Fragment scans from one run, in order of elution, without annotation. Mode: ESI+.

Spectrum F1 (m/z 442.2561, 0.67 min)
peak_list <- data.frame(mz = c(116.0712, 129.0653, 130.0470, 147.0749, 169.1302, 183.1486, 189.1773, 191.0845, 197.1320, 198.1267, 209.0026, 213.0994, 215.1382, 230.1153, 235.0144, 239.0083, 241.0822, 244.1303, 245.1319, 334.0351, 398.7975, 414.2836),
  rel_int = c(10, 9, 17, 29, 14, 11, 9, 8, 15, 8, 9, 16, 34, 64, 12, 8, 9, 100, 16, 10, 9, 10))

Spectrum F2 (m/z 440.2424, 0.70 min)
peak_list <- data.frame(mz = c(70.0596, 111.9672, 116.0712, 130.0545, 136.0757, 147.0729, 148.0827, 153.1043, 197.1230, 200.1414, 203.0971, 208.1080, 212.0452, 229.1575, 230.1150, 242.0827, 244.1295, 245.1288, 305.1332, 326.2176, 343.2071, 391.2217),
  rel_int = c(8, 8, 13, 16, 16, 13, 9, 10, 14, 8, 18, 8, 7, 27, 38, 8, 100, 10, 8, 8, 11, 8))

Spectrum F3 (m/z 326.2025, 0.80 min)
peak_list <- data.frame(mz = c(70.0635, 86.0957, 114.0404, 116.0760, 120.0463, 128.0533, 146.0179, 159.1007, 167.0609, 172.0456, 180.1092, 182.0906, 183.1501, 188.0652, 190.0254, 206.0272, 213.1230, 214.1164, 217.0586, 263.1089, 300.0546, 310.1526),
  rel_int = c(13, 16, 9, 14, 7, 9, 15, 9, 10, 14, 8, 8, 16, 7, 16, 8, 100, 9, 9, 7, 11, 8))

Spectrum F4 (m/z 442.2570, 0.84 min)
peak_list <- data.frame(mz = c(97.0230, 116.0711, 119.0845, 121.0752, 147.0760, 155.0745, 173.1295, 179.0587, 184.1073, 185.0877, 186.1646, 193.0986, 212.1287, 213.0894, 216.1395, 229.1411, 230.1155, 244.1327, 245.1347, 292.0379, 307.0065, 328.1429),
  rel_int = c(8, 8, 9, 9, 11, 10, 15, 7, 11, 9, 9, 8, 7, 21, 9, 8, 100, 32, 8, 11, 11, 8))

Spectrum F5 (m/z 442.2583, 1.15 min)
peak_list <- data.frame(mz = c(86.0957, 120.0743, 152.1043, 173.1261, 183.1417, 185.1696, 194.1452, 197.1230, 210.1652, 211.1458, 213.0949, 215.1473, 226.1007, 229.1559, 230.1130, 231.1121, 232.1113, 233.0737, 244.1325, 251.0301, 355.9706, 409.6904),
  rel_int = c(8, 10, 6, 13, 14, 16, 6, 11, 7, 10, 38, 7, 9, 8, 100, 18, 9, 8, 11, 8, 7, 10))

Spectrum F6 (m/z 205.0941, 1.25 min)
peak_list <- data.frame(mz = c(84.0463, 91.0527, 105.0624, 115.0535, 116.0593, 117.0055, 117.0564, 118.0654, 120.0742, 130.0621, 131.0714, 132.0760, 140.0425, 142.0680, 143.0733, 144.0820, 146.0602, 147.0604, 161.0603, 164.0428, 170.0566, 184.9631),
  rel_int = c(9, 15, 9, 23, 11, 9, 15, 100, 10, 28, 6, 21, 9, 13, 40, 31, 60, 13, 11, 12, 13, 7))

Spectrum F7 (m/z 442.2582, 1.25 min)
peak_list <- data.frame(mz = c(70.0625, 72.0821, 86.0922, 98.0174, 133.0582, 147.0708, 148.0696, 154.0678, 169.1435, 174.0362, 183.1501, 185.1586, 211.1439, 212.1099, 213.0853, 220.1246, 226.1291, 230.1118, 231.1172, 233.0733, 244.1331, 326.2095),
  rel_int = c(7, 8, 23, 8, 21, 12, 7, 6, 7, 7, 7, 8, 12, 7, 14, 7, 6, 100, 9, 15, 31, 8))

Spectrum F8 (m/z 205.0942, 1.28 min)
peak_list <- data.frame(mz = c(91.0465, 102.9496, 103.0531, 105.0296, 115.0529, 116.0576, 117.0585, 118.0648, 130.0608, 132.0830, 133.0807, 142.0640, 143.0709, 144.0774, 145.0650, 146.0576, 147.0599, 159.0909, 160.0909, 170.0585, 174.9829, 188.0688),
  rel_int = c(10, 7, 20, 9, 50, 8, 34, 85, 43, 21, 9, 49, 54, 59, 6, 100, 32, 30, 23, 40, 10, 17))

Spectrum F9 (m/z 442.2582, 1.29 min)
peak_list <- data.frame(mz = c(70.0560, 74.0544, 86.1004, 116.0708, 119.0425, 130.0516, 147.0729, 169.1267, 183.1585, 185.1639, 188.0736, 196.0857, 211.1408, 213.0892, 214.0974, 230.1130, 231.1081, 234.0667, 244.1305, 299.0943, 326.2051, 440.1279),
  rel_int = c(5, 4, 7, 5, 4, 4, 5, 5, 8, 17, 6, 4, 4, 29, 6, 100, 6, 5, 21, 4, 7, 4))

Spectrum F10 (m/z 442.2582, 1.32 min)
peak_list <- data.frame(mz = c(116.0694, 146.0572, 157.1689, 164.9830, 174.1287, 183.1501, 185.1639, 188.0702, 197.1227, 213.0843, 228.1079, 230.1122, 231.1136, 240.0337, 244.1313, 298.1693, 311.0399, 313.1005, 329.1709, 391.2714, 394.1640, 403.8789),
  rel_int = c(5, 5, 5, 4, 5, 5, 27, 6, 6, 24, 5, 100, 13, 5, 26, 4, 4, 4, 5, 4, 4, 5))

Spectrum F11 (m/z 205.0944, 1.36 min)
peak_list <- data.frame(mz = c(91.0498, 115.0534, 116.0565, 117.0615, 118.0645, 119.0707, 127.0528, 130.0665, 132.0803, 141.0553, 142.0638, 143.0716, 144.0791, 145.0788, 146.0604, 147.0065, 147.0606, 153.0491, 159.0898, 160.0925, 170.0586, 188.0695),
  rel_int = c(8, 16, 13, 10, 79, 9, 5, 18, 15, 4, 28, 40, 34, 4, 100, 3, 11, 3, 9, 5, 21, 15))

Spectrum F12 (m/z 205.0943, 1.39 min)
peak_list <- data.frame(mz = c(89.0463, 91.0530, 109.0657, 115.0529, 116.0571, 117.0628, 118.0634, 121.0261, 130.0658, 132.0760, 142.0627, 143.0714, 144.0787, 146.0596, 147.0616, 158.0814, 159.0896, 160.0837, 169.0525, 170.0606, 171.0588, 188.0676),
  rel_int = c(3, 13, 3, 18, 5, 16, 65, 3, 20, 8, 24, 38, 44, 100, 21, 4, 11, 4, 3, 32, 7, 13))

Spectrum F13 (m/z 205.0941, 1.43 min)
peak_list <- data.frame(mz = c(91.0513, 115.0514, 116.0584, 117.0571, 118.0634, 119.0689, 128.0570, 130.0667, 132.0781, 133.0785, 142.0630, 143.0705, 144.0799, 145.0831, 146.0598, 147.0590, 155.0571, 159.0952, 160.0880, 170.0575, 188.0681, 189.0717),
  rel_int = c(16, 33, 5, 34, 100, 8, 6, 12, 34, 4, 24, 55, 37, 4, 98, 7, 7, 8, 5, 17, 10, 4))

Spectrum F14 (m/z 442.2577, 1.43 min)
peak_list <- data.frame(mz = c(70.0621, 86.0972, 87.1005, 99.0615, 116.0671, 133.0607, 134.0583, 172.0073, 185.1619, 188.0739, 197.1290, 213.0847, 213.1624, 214.0953, 216.1392, 226.1100, 227.0972, 230.1132, 231.1172, 233.0653, 244.1308, 298.1034),
  rel_int = c(10, 4, 2, 3, 2, 6, 2, 2, 11, 3, 4, 17, 6, 2, 3, 3, 3, 100, 10, 7, 2, 3))

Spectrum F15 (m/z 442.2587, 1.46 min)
peak_list <- data.frame(mz = c(70.0618, 86.0945, 133.0617, 147.0809, 185.1702, 212.0936, 213.0867, 214.0971, 227.0984, 230.1135, 231.1135, 232.1149, 233.0620, 244.1264, 362.0816),
  rel_int = c(2, 14, 4, 4, 7, 2, 28, 3, 2, 100, 12, 3, 3, 4, 3))

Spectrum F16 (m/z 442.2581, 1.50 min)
peak_list <- data.frame(mz = c(70.0633, 86.0951, 132.0806, 133.0622, 147.0770, 152.0336, 185.1640, 186.1781, 197.1320, 213.0867, 214.1621, 227.1069, 230.1127, 231.1177, 232.1114, 233.0717, 234.0772, 239.1462, 244.1267, 269.8099, 329.1858, 425.1743),
  rel_int = c(10, 7, 3, 7, 7, 3, 13, 3, 3, 23, 4, 6, 100, 15, 3, 8, 3, 3, 19, 3, 2, 3))

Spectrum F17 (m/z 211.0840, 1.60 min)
peak_list <- data.frame(mz = c(107.0383, 110.0598, 123.0894, 124.9706, 140.0427, 143.0685, 144.0537, 156.0762, 167.0611, 168.0667, 169.0685, 174.9795, 179.0501, 181.0712, 182.0802, 183.0918, 184.0921, 194.0830, 196.0611, 197.0687, 198.0637, 211.0867),
  rel_int = c(3, 3, 2, 3, 3, 3, 3, 6, 11, 100, 12, 3, 2, 5, 5, 36, 12, 3, 40, 14, 3, 71))

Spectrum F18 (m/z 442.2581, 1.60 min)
peak_list <- data.frame(mz = c(70.0627, 117.0759, 133.0599, 134.0770, 147.0785, 158.0413, 173.1127, 185.1656, 203.1010, 209.0853, 213.0877, 213.1556, 214.1667, 215.1005, 230.1137, 231.1118, 233.0693, 244.1310, 245.1368, 252.0814, 254.0486, 329.1713),
  rel_int = c(10, 4, 4, 5, 8, 4, 4, 12, 4, 4, 19, 6, 4, 4, 100, 10, 18, 29, 5, 4, 5, 5))

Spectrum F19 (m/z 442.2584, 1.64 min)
peak_list <- data.frame(mz = c(70.0617, 86.0921, 133.0564, 147.0739, 169.1315, 173.1291, 185.1615, 186.1500, 213.0877, 227.0944, 228.0983, 230.0180, 230.1136, 231.1131, 233.0668, 242.8862, 244.1278, 245.1135, 288.8654, 335.0952, 347.0312, 389.0176),
  rel_int = c(6, 16, 3, 7, 4, 6, 7, 5, 20, 6, 3, 4, 100, 15, 34, 4, 20, 4, 3, 5, 4, 5))

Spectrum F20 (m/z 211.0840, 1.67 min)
peak_list <- data.frame(mz = c(109.0655, 141.0550, 154.0695, 155.0662, 167.0631, 168.0670, 169.0711, 178.0533, 179.0613, 181.0731, 183.0918, 184.0898, 193.0744, 195.0696, 196.0620, 197.0656, 198.0723, 211.0862),
  rel_int = c(2, 5, 4, 2, 5, 100, 13, 3, 3, 4, 43, 4, 3, 2, 52, 10, 3, 100))

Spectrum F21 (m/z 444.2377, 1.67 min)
peak_list <- data.frame(mz = c(70.0617, 130.0474, 138.0806, 147.0744, 157.0569, 169.1268, 173.1249, 177.0171, 198.1261, 199.1053, 201.1070, 213.0903, 227.1015, 230.1151, 231.1143, 233.0682, 234.0736, 244.1298, 245.1333, 253.2969, 280.1568, 352.1319),
  rel_int = c(6, 6, 7, 44, 7, 6, 10, 7, 5, 6, 5, 14, 16, 61, 7, 50, 6, 100, 13, 6, 6, 8))

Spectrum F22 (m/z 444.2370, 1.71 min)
peak_list <- data.frame(mz = c(70.0618, 86.0941, 128.0605, 130.0489, 147.0759, 157.1290, 169.1270, 173.1268, 174.1354, 185.1656, 201.1193, 213.0891, 227.1046, 230.1132, 233.0668, 234.0707, 244.1300, 245.1335, 246.1223, 318.0830, 337.3863, 376.0405),
  rel_int = c(11, 6, 4, 14, 27, 4, 4, 28, 12, 6, 7, 11, 17, 12, 13, 4, 100, 6, 7, 5, 4, 4))

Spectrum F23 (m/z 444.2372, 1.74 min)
peak_list <- data.frame(mz = c(86.0931, 100.0727, 130.0491, 147.0760, 148.0657, 164.0020, 173.1265, 174.1311, 185.1655, 197.1275, 198.0276, 209.0943, 213.1000, 226.1195, 227.1028, 230.1125, 231.1022, 233.0676, 244.1296, 245.1247, 246.1332, 328.1540),
  rel_int = c(7, 5, 15, 31, 3, 3, 26, 5, 3, 5, 4, 3, 7, 4, 14, 14, 7, 6, 100, 8, 4, 3))

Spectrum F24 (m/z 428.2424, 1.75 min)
peak_list <- data.frame(mz = c(70.0671, 115.0774, 130.0517, 147.0761, 148.0825, 157.1327, 183.1414, 185.1277, 198.1239, 207.0073, 211.1064, 213.1136, 216.1392, 227.0990, 233.0762, 238.0725, 244.1284, 245.1328, 276.1280, 314.1730, 321.8112, 389.0178),
  rel_int = c(4, 5, 4, 46, 5, 7, 3, 5, 5, 4, 4, 4, 4, 27, 8, 5, 100, 22, 4, 4, 6, 4))

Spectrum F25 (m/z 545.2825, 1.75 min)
peak_list <- data.frame(mz = c(72.0767, 74.0545, 84.0405, 119.0844, 171.1139, 195.0738, 199.1002, 202.1246, 203.1007, 213.0865, 215.1374, 216.1406, 227.0334, 230.1134, 231.1094, 252.0954, 296.1208, 298.1804, 316.1929, 331.1574, 386.3320, 392.2177),
  rel_int = c(7, 18, 9, 7, 17, 7, 10, 9, 13, 11, 100, 20, 7, 63, 11, 7, 12, 7, 26, 22, 10, 7))

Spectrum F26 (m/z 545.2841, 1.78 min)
peak_list <- data.frame(mz = c(70.0617, 119.0787, 120.0811, 153.1015, 195.0815, 199.1073, 202.1233, 212.1058, 213.0864, 214.0918, 215.1391, 216.1393, 230.1140, 270.1026, 296.1225, 299.1718, 314.1356, 316.1859, 317.1859, 331.1606, 349.1481, 426.2287),
  rel_int = c(5, 17, 9, 8, 11, 14, 6, 5, 8, 6, 98, 9, 100, 8, 6, 8, 7, 26, 8, 27, 6, 6))

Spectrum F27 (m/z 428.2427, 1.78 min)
peak_list <- data.frame(mz = c(70.0609, 86.0944, 101.0685, 130.0480, 143.0531, 147.0755, 157.1326, 173.0957, 183.1564, 199.1054, 212.1470, 217.1242, 226.1291, 227.0921, 233.0649, 244.1281, 245.1245, 267.1044, 270.1236, 310.0851, 320.1438, 346.3429),
  rel_int = c(2, 3, 2, 6, 4, 28, 14, 3, 3, 2, 3, 3, 3, 5, 2, 100, 9, 3, 3, 2, 3, 3))

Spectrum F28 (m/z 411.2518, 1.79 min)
peak_list <- data.frame(mz = c(72.0767, 103.0597, 110.0797, 116.0710, 130.0477, 136.0732, 147.0681, 170.0815, 171.1496, 188.0651, 197.1354, 213.1222, 214.1228, 224.1016, 227.1033, 234.1255, 244.1291, 271.8024, 310.0514, 353.1495, 354.1804, 391.0823),
  rel_int = c(7, 7, 7, 6, 6, 13, 11, 6, 12, 6, 8, 100, 13, 6, 14, 6, 41, 6, 7, 6, 6, 6))

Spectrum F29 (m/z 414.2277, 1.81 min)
peak_list <- data.frame(mz = c(70.0628, 84.0449, 86.0935, 116.0710, 130.0500, 132.0511, 143.1177, 147.0746, 148.0844, 169.1353, 173.0958, 198.1353, 199.0745, 199.1377, 209.0852, 212.0635, 213.1248, 214.1253, 227.1037, 244.1293, 245.1349, 302.1007),
  rel_int = c(16, 3, 5, 8, 17, 5, 16, 50, 4, 3, 4, 3, 3, 4, 3, 3, 17, 5, 19, 100, 18, 4))

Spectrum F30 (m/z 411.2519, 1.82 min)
peak_list <- data.frame(mz = c(70.0629, 86.0922, 116.0682, 130.0480, 131.9706, 143.1156, 147.0757, 157.1050, 171.1395, 177.0682, 197.1261, 203.1008, 208.0633, 213.1228, 214.1347, 227.0998, 231.1409, 244.1300, 263.1503, 305.1105, 312.1652, 378.1447),
  rel_int = c(5, 7, 7, 5, 5, 9, 45, 5, 7, 5, 4, 5, 4, 100, 6, 15, 4, 98, 5, 4, 8, 5))

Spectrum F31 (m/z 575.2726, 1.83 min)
peak_list <- data.frame(mz = c(70.0618, 110.0664, 120.0779, 183.0208, 187.0961, 198.1240, 209.0852, 216.0994, 217.1331, 226.1128, 230.1118, 234.1061, 245.1256, 246.1308, 323.1714, 331.1631, 395.1899, 428.2134, 429.2108, 442.2359, 470.2449, 575.2812),
  rel_int = c(9, 9, 15, 10, 16, 10, 9, 9, 100, 11, 12, 11, 22, 12, 13, 37, 11, 61, 24, 10, 14, 14))

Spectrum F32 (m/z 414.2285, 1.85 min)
peak_list <- data.frame(mz = c(70.0625, 86.0963, 116.0709, 130.0501, 143.1176, 147.0758, 148.0748, 171.1497, 181.0942, 183.1447, 213.1227, 214.1211, 227.1031, 228.0999, 229.1504, 239.1162, 244.1290, 245.1320, 248.1014, 257.0850, 266.1782, 304.1760),
  rel_int = c(11, 7, 3, 14, 11, 57, 3, 4, 3, 2, 39, 13, 9, 4, 6, 4, 100, 5, 3, 3, 3, 2))

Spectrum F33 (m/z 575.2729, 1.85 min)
peak_list <- data.frame(mz = c(120.0826, 198.1230, 215.1377, 216.0920, 217.1280, 226.1129, 230.1177, 234.1137, 244.1396, 245.1285, 246.1356, 267.1292, 295.1393, 315.1454, 331.1606, 332.1564, 342.1812, 368.1591, 380.1430, 428.2117, 429.2149, 557.2740),
  rel_int = c(29, 16, 17, 22, 59, 36, 14, 16, 19, 92, 15, 12, 12, 12, 94, 22, 20, 12, 13, 100, 40, 13))

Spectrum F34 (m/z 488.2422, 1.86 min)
peak_list <- data.frame(mz = c(120.0785, 126.0532, 129.0679, 147.0726, 153.9650, 171.0792, 182.0454, 183.1440, 198.1269, 217.1325, 229.1537, 240.1029, 243.7286, 244.1290, 245.1250, 246.0489, 258.1234, 263.0686, 276.1069, 296.1147, 341.1821, 342.1802),
  rel_int = c(50, 11, 12, 21, 11, 25, 24, 15, 16, 83, 100, 15, 14, 95, 27, 15, 14, 20, 12, 11, 88, 19))

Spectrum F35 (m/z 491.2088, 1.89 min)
peak_list <- data.frame(mz = c(101.0250, 120.0782, 121.0820, 136.0398, 171.0775, 182.0451, 183.1485, 217.1333, 221.0630, 228.0405, 229.1552, 230.1601, 244.1305, 245.1275, 246.0423, 250.1189, 263.0757, 268.1227, 341.1825, 342.1853, 355.1888, 427.2218),
  rel_int = c(7, 11, 5, 9, 16, 57, 10, 17, 6, 10, 100, 15, 32, 7, 7, 5, 19, 4, 26, 8, 4, 6))

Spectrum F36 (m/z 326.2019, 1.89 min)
peak_list <- data.frame(mz = c(70.0627, 86.0932, 116.0680, 128.0532, 129.1012, 136.0806, 146.0264, 159.0845, 160.0427, 172.0433, 180.0492, 180.1176, 183.1507, 185.1678, 190.0282, 196.1037, 198.0744, 213.1251, 214.1283, 229.1532, 241.0477, 251.1004),
  rel_int = c(39, 30, 19, 17, 8, 17, 31, 9, 9, 14, 10, 10, 16, 18, 14, 9, 8, 100, 23, 19, 9, 10))

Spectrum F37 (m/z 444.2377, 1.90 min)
peak_list <- data.frame(mz = c(70.0653, 86.0981, 110.0730, 130.0492, 147.0771, 155.1139, 173.1258, 182.0733, 197.1094, 199.1110, 201.1233, 227.0982, 230.1184, 231.0955, 244.1297, 245.1212, 246.1122, 261.1068, 310.1300, 315.2132, 344.1637, 356.6920),
  rel_int = c(14, 9, 7, 6, 63, 5, 20, 6, 5, 6, 7, 24, 12, 6, 100, 24, 6, 8, 5, 5, 6, 5))

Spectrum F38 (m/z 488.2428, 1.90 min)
peak_list <- data.frame(mz = c(102.0517, 120.0806, 147.0779, 148.0707, 153.0998, 182.0439, 189.0717, 195.0872, 199.0694, 212.1020, 215.1376, 217.1318, 221.0652, 229.1557, 244.1284, 245.1254, 250.1216, 263.0706, 341.1832, 342.1909, 359.1520, 410.1801),
  rel_int = c(11, 24, 19, 7, 7, 29, 7, 10, 12, 11, 16, 45, 8, 100, 43, 41, 8, 18, 32, 16, 10, 8))

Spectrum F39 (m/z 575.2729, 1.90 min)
peak_list <- data.frame(mz = c(70.0609, 115.0842, 120.0802, 143.0760, 167.0852, 171.1139, 186.0818, 187.1010, 195.1122, 198.1206, 217.1328, 218.1419, 226.1221, 244.1635, 245.1295, 313.1569, 314.1377, 331.1577, 332.1729, 428.2126, 429.2146, 442.2303),
  rel_int = c(32, 23, 17, 10, 11, 12, 13, 20, 15, 18, 98, 14, 11, 12, 57, 11, 18, 68, 21, 100, 16, 13))

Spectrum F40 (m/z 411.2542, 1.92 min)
peak_list <- data.frame(mz = c(70.0620, 116.0705, 171.1483, 213.1237, 214.1267),
  rel_int = c(6, 12, 13, 100, 8))

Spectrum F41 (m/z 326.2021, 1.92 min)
peak_list <- data.frame(mz = c(70.0606, 86.0949, 116.0675, 117.0757, 128.0027, 146.0187, 169.0689, 172.0451, 183.1480, 185.1638, 190.0359, 209.0997, 213.1243, 214.1245, 215.1417, 217.0975, 229.0720, 231.1214, 243.0253, 247.0363, 264.0401, 306.1722),
  rel_int = c(16, 21, 14, 5, 6, 13, 6, 9, 25, 19, 13, 6, 100, 8, 9, 8, 6, 5, 6, 6, 6, 6))

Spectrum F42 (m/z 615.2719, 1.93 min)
peak_list <- data.frame(mz = c(70.0624, 129.1006, 150.0557, 181.0972, 195.1150, 205.0963, 209.0907, 222.1256, 240.1310, 247.1100, 248.1111, 249.1100, 286.1438, 341.1805, 351.1685, 352.1682, 358.1370, 369.1736, 370.1760, 376.1491, 466.2250, 615.2769),
  rel_int = c(3, 6, 7, 3, 3, 4, 7, 7, 19, 100, 15, 5, 6, 4, 13, 6, 4, 21, 5, 3, 3, 8))

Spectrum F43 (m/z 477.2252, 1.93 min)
peak_list <- data.frame(mz = c(120.0791, 150.0524, 151.0652, 157.0966, 167.0804, 168.0698, 169.0727, 182.0859, 193.1277, 205.0676, 214.0510, 215.1261, 217.1099, 218.1084, 229.1545, 230.1481, 231.0992, 249.0876, 266.0117, 294.1764, 376.1451, 378.1322),
  rel_int = c(13, 11, 10, 35, 7, 23, 8, 7, 6, 9, 39, 6, 7, 7, 100, 12, 11, 11, 7, 7, 7, 18))

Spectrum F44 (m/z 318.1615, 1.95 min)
peak_list <- data.frame(mz = c(70.0634, 84.0787, 120.0809, 125.0654, 130.0813, 147.1133, 148.1134, 153.1012, 160.0748, 181.0940, 201.1379, 209.1217, 217.1251, 226.1502, 227.1177, 228.1242, 244.1657, 254.1325, 255.1106, 282.1447, 300.1731, 301.1689),
  rel_int = c(19, 28, 33, 9, 9, 16, 12, 29, 24, 19, 10, 11, 11, 12, 48, 12, 45, 10, 41, 11, 100, 29))

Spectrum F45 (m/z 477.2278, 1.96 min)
peak_list <- data.frame(mz = c(74.0599, 113.0690, 124.0397, 125.0701, 150.0554, 151.0628, 157.0954, 168.0632, 169.0761, 171.0837, 185.0960, 214.0496, 217.1165, 229.1538, 230.1579, 237.1126, 238.0920, 245.1263, 249.0936, 267.1302, 312.1536, 376.1713),
  rel_int = c(12, 5, 8, 6, 14, 29, 22, 19, 6, 6, 10, 28, 11, 100, 7, 7, 6, 6, 30, 6, 9, 6))

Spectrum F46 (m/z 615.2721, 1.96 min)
peak_list <- data.frame(mz = c(101.0698, 129.1027, 150.0533, 177.0967, 183.1499, 201.1069, 209.0882, 213.0837, 222.1235, 227.1046, 229.1524, 240.0952, 241.0842, 247.1111, 258.1100, 339.1992, 341.1546, 369.1686, 370.1719, 376.1489, 386.1669, 393.2531),
  rel_int = c(21, 29, 19, 17, 20, 19, 15, 20, 37, 17, 78, 36, 44, 100, 54, 21, 18, 49, 16, 26, 17, 15))

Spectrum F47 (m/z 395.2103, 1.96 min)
peak_list <- data.frame(mz = c(84.0430, 110.0695, 155.0936, 176.0833, 180.1175, 199.1029, 209.0941, 216.1202, 217.1149, 230.1339, 244.1618, 249.0992, 266.1256, 267.1330, 319.7331, 322.1698, 327.1499, 334.1874, 346.1410, 363.1823, 364.1702, 371.1489),
  rel_int = c(13, 58, 69, 26, 21, 13, 21, 14, 70, 14, 17, 48, 100, 18, 12, 15, 12, 21, 23, 21, 19, 13))

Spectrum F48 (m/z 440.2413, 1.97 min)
peak_list <- data.frame(mz = c(116.0709, 125.0701, 167.0793, 169.1311, 183.1520, 184.1113, 191.1104, 197.1314, 199.1198, 212.1039, 229.1556, 230.1204, 243.1175, 255.1058, 256.1147, 264.1374, 286.1609, 308.1573, 310.1690, 325.1890, 326.2129, 327.1638),
  rel_int = c(11, 11, 23, 11, 26, 16, 13, 27, 12, 100, 34, 19, 12, 18, 21, 11, 22, 11, 17, 12, 19, 33))

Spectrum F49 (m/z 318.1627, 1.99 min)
peak_list <- data.frame(mz = c(70.0641, 84.0775, 98.0616, 120.0812, 125.0708, 132.0804, 147.1120, 148.0748, 153.0963, 160.0757, 181.0956, 203.1171, 209.1312, 217.1367, 226.1482, 227.1157, 235.1346, 244.1656, 255.1099, 283.1443, 300.1689, 301.1692),
  rel_int = c(9, 15, 7, 15, 23, 7, 7, 6, 24, 25, 25, 7, 7, 14, 10, 42, 6, 36, 15, 8, 100, 17))

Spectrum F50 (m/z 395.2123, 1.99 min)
peak_list <- data.frame(mz = c(70.0623, 110.0705, 138.0641, 155.0914, 176.0780, 183.1511, 199.1101, 208.1069, 209.0936, 211.1443, 217.1174, 218.1214, 220.1195, 221.1027, 235.1156, 248.1111, 249.1004, 266.1267, 267.1261, 314.1734, 339.2036, 363.1807),
  rel_int = c(8, 57, 9, 69, 11, 15, 7, 9, 7, 7, 36, 7, 9, 15, 9, 8, 38, 100, 16, 20, 9, 12))

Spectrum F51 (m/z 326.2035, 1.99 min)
peak_list <- data.frame(mz = c(70.0614, 72.0732, 86.0933, 98.0569, 116.0686, 146.0296, 155.1140, 167.1516, 169.1269, 172.0429, 183.1481, 185.1633, 190.0301, 191.0313, 192.0193, 211.1437, 213.1237, 214.1244, 215.1355, 222.0453, 229.1533, 235.0823),
  rel_int = c(5, 3, 19, 6, 9, 3, 3, 5, 5, 3, 17, 23, 8, 3, 3, 4, 100, 15, 3, 3, 5, 3))

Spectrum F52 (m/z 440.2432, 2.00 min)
peak_list <- data.frame(mz = c(70.0617, 125.0673, 167.0845, 169.1243, 183.1467, 184.1048, 195.0733, 196.0596, 211.1425, 212.1029, 213.0926, 227.1184, 229.1525, 230.1187, 244.1616, 245.1620, 286.1594, 309.1477, 310.1575, 326.1815, 327.1659, 328.1664),
  rel_int = c(7, 8, 20, 10, 11, 14, 23, 27, 21, 100, 29, 13, 19, 22, 9, 7, 10, 9, 8, 11, 18, 11))

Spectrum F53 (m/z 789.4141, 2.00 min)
peak_list <- data.frame(mz = c(110.0664, 155.0925, 203.1007, 211.1455, 217.1174, 235.1116, 249.0940, 262.1172, 266.1276, 267.1294, 279.1444, 312.1591, 314.1700, 315.1728, 339.2071, 353.2454, 413.2287, 476.2570, 477.2402, 524.3082, 573.3074, 789.4205),
  rel_int = c(5, 9, 5, 7, 13, 5, 7, 5, 33, 7, 5, 5, 100, 11, 6, 5, 7, 42, 6, 11, 5, 20))

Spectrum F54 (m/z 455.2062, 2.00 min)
peak_list <- data.frame(mz = c(70.0624, 84.0405, 102.0504, 116.0641, 130.0445, 148.0748, 167.0772, 169.1300, 183.1125, 195.0771, 211.1455, 213.0888, 215.1401, 216.1405, 217.1391, 241.0797, 245.1174, 292.1314, 294.8437, 362.1663, 363.1738, 394.3540),
  rel_int = c(5, 6, 5, 3, 5, 3, 5, 10, 5, 14, 7, 6, 100, 12, 4, 6, 10, 4, 4, 3, 3, 4))

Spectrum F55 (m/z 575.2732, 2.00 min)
peak_list <- data.frame(mz = c(70.0617, 120.0820, 130.0590, 213.1201, 215.1470, 217.1325, 218.1319, 226.1198, 229.1538, 230.1148, 244.1284, 245.1254, 300.1428, 302.1449, 312.1652, 323.1806, 331.1594, 332.1638, 412.6626, 428.2144, 429.2081, 430.2194),
  rel_int = c(18, 26, 13, 16, 16, 59, 12, 40, 12, 26, 14, 65, 11, 12, 11, 15, 61, 16, 12, 100, 32, 16))

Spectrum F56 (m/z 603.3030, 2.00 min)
peak_list <- data.frame(mz = c(102.0527, 136.0732, 147.0757, 169.1319, 197.1289, 215.1355, 217.1063, 229.1556, 244.1282, 245.1346, 246.1324, 261.1199, 262.1111, 299.1829, 326.1731, 342.1838, 360.1973, 407.1901, 457.2454, 477.1864, 490.2345, 504.2502),
  rel_int = c(6, 12, 11, 14, 30, 4, 4, 6, 100, 6, 4, 9, 5, 5, 7, 4, 11, 7, 5, 5, 5, 5))

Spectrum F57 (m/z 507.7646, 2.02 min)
peak_list <- data.frame(mz = c(110.0687, 155.0913, 191.0796, 208.1096, 217.1186, 218.1193, 223.1107, 235.1162, 237.1144, 246.1265, 266.1228, 272.1435, 314.1727, 337.1983, 345.1675, 346.1580, 363.1766, 364.1804, 446.2206, 473.2288, 474.2116, 491.2332),
  rel_int = c(25, 15, 21, 17, 100, 19, 9, 11, 15, 9, 24, 10, 57, 10, 15, 22, 32, 17, 11, 14, 27, 13))

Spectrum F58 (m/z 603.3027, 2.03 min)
peak_list <- data.frame(mz = c(126.0560, 136.0737, 147.0743, 169.1318, 197.1276, 203.1010, 227.1027, 233.1290, 244.1289, 245.1303, 261.1226, 262.1249, 342.1763, 360.1889, 407.1914, 408.1967, 457.2506, 504.2370, 603.3078),
  rel_int = c(3, 6, 12, 10, 17, 4, 5, 7, 100, 15, 8, 2, 2, 6, 11, 5, 2, 6, 8))

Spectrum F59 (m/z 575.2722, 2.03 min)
peak_list <- data.frame(mz = c(70.0598, 101.0701, 120.0797, 167.0804, 198.1245, 199.0728, 203.0955, 215.1318, 216.1018, 217.1272, 226.1201, 227.1140, 229.1564, 230.1130, 234.1046, 243.1294, 245.1254, 268.1240, 331.1613, 350.2012, 428.2132, 429.2149),
  rel_int = c(24, 17, 30, 16, 18, 19, 16, 37, 25, 50, 36, 16, 31, 24, 25, 15, 50, 20, 77, 21, 100, 36))

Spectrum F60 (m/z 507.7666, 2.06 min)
peak_list <- data.frame(mz = c(70.0632, 110.0680, 155.0933, 180.1108, 191.0814, 217.1187, 218.1216, 235.1209, 237.1140, 249.0987, 266.1274, 314.1705, 315.1744, 328.1751, 345.1672, 346.1555, 363.1792, 364.1798, 446.2130, 473.2232, 474.2094, 475.2125),
  rel_int = c(12, 20, 15, 11, 17, 100, 16, 15, 11, 20, 58, 83, 11, 10, 23, 26, 59, 11, 10, 19, 46, 12))

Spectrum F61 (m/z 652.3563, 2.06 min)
peak_list <- data.frame(mz = c(180.1108, 181.0948, 208.1111, 209.0929, 211.1414, 213.1244, 217.1184, 218.1218, 226.1178, 276.1720, 293.1913, 294.1833, 314.1709, 315.1749, 321.1917, 322.1801, 339.2038, 340.2088, 427.2596, 436.2507, 634.3581, 635.3551),
  rel_int = c(4, 3, 8, 6, 4, 5, 26, 3, 8, 14, 3, 5, 100, 18, 7, 11, 22, 6, 4, 4, 12, 5))

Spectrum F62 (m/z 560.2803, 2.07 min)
peak_list <- data.frame(mz = c(140.0775, 159.0748, 168.0623, 169.0959, 170.0486, 171.1123, 185.0951, 187.0789, 199.1116, 203.1023, 211.1511, 213.0901, 217.1194, 218.1229, 231.0978, 232.0999, 244.1237, 245.1144, 320.1102, 326.1697, 330.2042, 344.1879),
  rel_int = c(3, 4, 3, 4, 2, 2, 3, 2, 2, 37, 2, 3, 100, 9, 50, 3, 3, 13, 2, 4, 10, 3))

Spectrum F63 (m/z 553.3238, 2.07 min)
peak_list <- data.frame(mz = c(70.0631, 110.0732, 130.0519, 147.0751, 169.1331, 183.1492, 195.0741, 201.1255, 211.1439, 212.1077, 213.0948, 226.1199, 227.1037, 229.1635, 231.0928, 244.1290, 245.1260, 308.1690, 310.2029, 407.2661, 408.1823, 553.3232),
  rel_int = c(5, 2, 5, 12, 3, 14, 3, 6, 21, 9, 3, 3, 5, 2, 3, 100, 8, 3, 3, 2, 3, 4))

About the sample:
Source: Pseudomonas aeruginosa
Mass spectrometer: microTOF LC
This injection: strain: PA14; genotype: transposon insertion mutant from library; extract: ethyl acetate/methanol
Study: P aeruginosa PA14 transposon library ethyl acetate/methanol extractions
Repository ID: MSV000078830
